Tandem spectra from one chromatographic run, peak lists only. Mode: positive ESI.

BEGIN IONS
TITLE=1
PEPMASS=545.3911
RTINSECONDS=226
57.0722 85
121.0696 32
133.0835 14
147.0822 21
233.1869 90
277.2221 57
545.3945 999
END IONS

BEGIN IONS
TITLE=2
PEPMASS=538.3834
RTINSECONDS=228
133.0869 27
197.1206 82
277.2174 20
353.2250 22
538.3775 999
END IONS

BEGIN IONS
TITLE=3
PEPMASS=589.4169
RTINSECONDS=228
57.0742 9
133.0852 17
193.1195 10
233.1982 69
277.2193 201
303.2302 59
409.3032 15
471.3478 49
589.4214 999
END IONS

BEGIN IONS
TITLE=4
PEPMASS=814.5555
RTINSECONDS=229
184.0729 177
315.2021 6
341.3052 17
464.3218 5
655.4893 18
673.5025 44
714.4851 6
768.5469 5
778.5392 7
796.4874 14
796.5460 180
814.5529 999
END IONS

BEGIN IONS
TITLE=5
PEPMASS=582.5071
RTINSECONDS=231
88.0801 18
88.1125 387
582.5106 999
END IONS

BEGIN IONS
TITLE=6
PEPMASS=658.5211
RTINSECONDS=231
89.0582 27
133.0855 54
163.1163 23
165.0847 21
184.0728 22
403.2273 89
515.3472 73
515.3780 28
529.3743 161
641.4938 238
641.5186 10
658.5230 999
END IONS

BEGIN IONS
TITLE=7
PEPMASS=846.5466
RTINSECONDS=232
184.0728 216
620.3882 24
620.4048 5
646.4011 8
674.4483 8
686.4395 170
700.4243 5
700.4520 12
700.4662 11
701.4697 5
711.4447 19
712.4626 11
788.5674 26
810.5192 9
828.5443 54
829.5454 6
846.5400 999
END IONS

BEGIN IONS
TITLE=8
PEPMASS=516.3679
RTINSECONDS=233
57.0737 27
133.0835 153
193.1203 49
359.2175 67
516.3738 999
END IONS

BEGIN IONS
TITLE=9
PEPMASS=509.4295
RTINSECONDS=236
59.0623 172
509.4294 999
END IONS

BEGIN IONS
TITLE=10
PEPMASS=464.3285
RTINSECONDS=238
57.0740 75
147.0816 27
177.0882 29
233.1908 101
277.2189 74
464.3304 999
END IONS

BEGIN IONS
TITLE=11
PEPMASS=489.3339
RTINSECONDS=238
160.9920 58
472.3254 370
472.3534 222
489.3295 999
END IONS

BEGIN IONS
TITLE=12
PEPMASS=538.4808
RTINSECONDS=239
88.0793 227
88.1136 999
538.4795 693
END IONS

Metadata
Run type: pooled QC
Method: positive mode
Dataset: Metabolomics Workbench ST000671 - GNPS - LCR/HCR rat mitochondrial study
MassIVE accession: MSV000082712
